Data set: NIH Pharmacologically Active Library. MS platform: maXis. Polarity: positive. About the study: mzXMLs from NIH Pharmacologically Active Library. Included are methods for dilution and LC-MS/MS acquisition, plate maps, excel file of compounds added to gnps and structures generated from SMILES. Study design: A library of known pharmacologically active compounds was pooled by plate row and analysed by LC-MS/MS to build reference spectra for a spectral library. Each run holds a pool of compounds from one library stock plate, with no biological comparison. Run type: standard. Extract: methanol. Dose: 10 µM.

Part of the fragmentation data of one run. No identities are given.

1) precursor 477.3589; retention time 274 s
162.183 9
250.100 10
250.179 100
251.182 19
252.135 10
252.191 9
267.129 9
285.190 15
309.102 9
475.332 13

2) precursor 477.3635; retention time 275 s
168.918 12
203.146 10
204.100 9
207.966 9
249.980 9
250.176 100
251.128 17
251.183 22
252.153 9
252.182 10

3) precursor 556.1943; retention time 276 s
280.015 40
281.017 18
297.044 37
298.046 23
309.042 40
351.085 15
352.093 18
380.118 16
381.120 15
556.200 100

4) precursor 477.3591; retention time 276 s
159.040 10
181.160 11
194.003 10
197.904 9
247.140 8
249.980 8
250.176 100
251.131 10
251.177 26
475.283 8

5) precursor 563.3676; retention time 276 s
127.860 11
133.038 11
159.087 12
256.907 8
285.145 11
382.028 9
429.691 12
505.368 11
522.418 9
563.375 100

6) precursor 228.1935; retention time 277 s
93.070 36
95.085 55
100.955 37
102.938 35
109.099 51
120.954 38
156.077 46
171.102 100
174.985 40
212.119 37

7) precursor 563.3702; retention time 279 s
124.844 2
193.054 3
255.133 2
314.690 3
367.366 3
390.883 2
529.826 2
545.357 3
560.148 3
563.374 100

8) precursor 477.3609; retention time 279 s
121.049 9
168.990 11
184.171 10
201.140 10
250.178 100
251.179 21
257.118 10
261.831 11
284.971 13
366.878 9

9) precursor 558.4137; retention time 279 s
144.078 90
280.027 94
297.044 86
321.938 86
380.134 88
381.130 94
441.518 100
446.547 86
482.038 88
556.184 88

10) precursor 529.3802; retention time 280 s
125.107 39
140.145 38
199.157 64
297.270 36
343.265 52
381.939 35
382.297 39
482.385 100
483.387 64
529.387 72

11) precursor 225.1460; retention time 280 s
85.893 34
111.078 33
113.048 32
120.957 34
127.078 40
137.093 49
171.103 48
177.092 58
195.100 56
225.148 100

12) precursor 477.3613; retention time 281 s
102.060 19
242.113 18
250.062 25
250.177 100
250.232 16
251.182 32
252.179 16
350.992 17
363.929 19
429.288 17

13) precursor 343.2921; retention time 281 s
88.042 35
159.095 42
182.091 42
183.173 71
196.127 47
224.153 40
240.230 100
284.101 39
284.874 40
341.228 37

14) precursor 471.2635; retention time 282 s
185.036 33
185.128 31
218.274 30
247.128 88
248.136 32
250.176 100
266.161 32
280.150 35
325.900 29
372.200 33

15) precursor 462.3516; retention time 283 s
163.112 31
177.053 37
194.136 35
207.819 34
210.113 59
219.173 51
266.181 56
322.949 39
362.270 100
377.924 32

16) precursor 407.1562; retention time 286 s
109.102 21
202.916 18
215.002 21
237.077 18
251.860 19
275.030 21
288.129 84
314.105 100
315.105 57
323.236 19

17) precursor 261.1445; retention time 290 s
101.059 75
116.965 100
149.095 52
174.131 46
199.206 41
241.179 41
244.937 82

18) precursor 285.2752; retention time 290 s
115.048 55
121.079 47
138.973 58
152.060 47
179.101 55
196.108 100
210.124 55
214.888 54
244.937 58
283.236 48

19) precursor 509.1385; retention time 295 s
151.055 22
165.068 44
166.078 32
167.086 100
168.090 51
186.922 24
208.931 23
262.904 24
312.013 23
325.035 34

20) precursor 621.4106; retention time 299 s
170.996 19
307.068 23
358.063 18
363.447 18
411.778 18
444.047 18
451.502 23
517.404 18
619.402 43
621.419 100

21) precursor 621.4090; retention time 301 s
176.101 39
316.118 31
336.023 35
356.893 39
449.812 40
466.146 35
469.375 33
484.944 35
619.394 68
621.418 100

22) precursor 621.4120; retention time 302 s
154.962 34
190.068 31
255.824 33
363.880 35
401.468 28
476.747 27
497.813 30
542.553 43
619.394 100
621.419 64

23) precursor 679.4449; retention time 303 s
195.208 100
298.930 54
325.864 56
358.878 51
371.436 56
405.193 61
409.194 57
437.183 60
557.847 54
571.734 62

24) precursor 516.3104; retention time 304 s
120.037 26
176.108 100
208.972 22
293.013 26
323.236 27
364.161 21
417.843 27
435.221 24
479.097 22
496.287 21

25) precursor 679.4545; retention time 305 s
144.073 6
271.139 5
284.920 4
458.226 5
472.740 4
515.106 7
594.190 4
659.993 5
668.766 5
679.454 100

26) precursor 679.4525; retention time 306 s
132.060 2
228.980 3
312.073 2
374.280 2
409.194 2
429.296 2
442.518 2
449.344 2
502.764 2
679.459 100

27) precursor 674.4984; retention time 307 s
135.008 75
257.083 100
408.103 87
418.987 75
437.080 78
439.146 96
445.009 78
469.323 85
478.905 75
594.899 75

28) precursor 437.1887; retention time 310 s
128.974 31
131.920 38
143.117 33
146.887 29
168.130 28
248.940 29
255.111 36
303.120 100
312.783 31
350.891 36

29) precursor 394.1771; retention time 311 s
169.106 45
174.128 46
210.193 45
236.092 59
246.156 49
248.088 63
262.103 100
264.109 57
274.105 77
334.128 58

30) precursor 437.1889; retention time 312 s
107.085 6
124.996 5
221.035 9
224.923 5
236.093 6
255.200 5
273.033 5
303.121 12
317.869 6
437.192 100
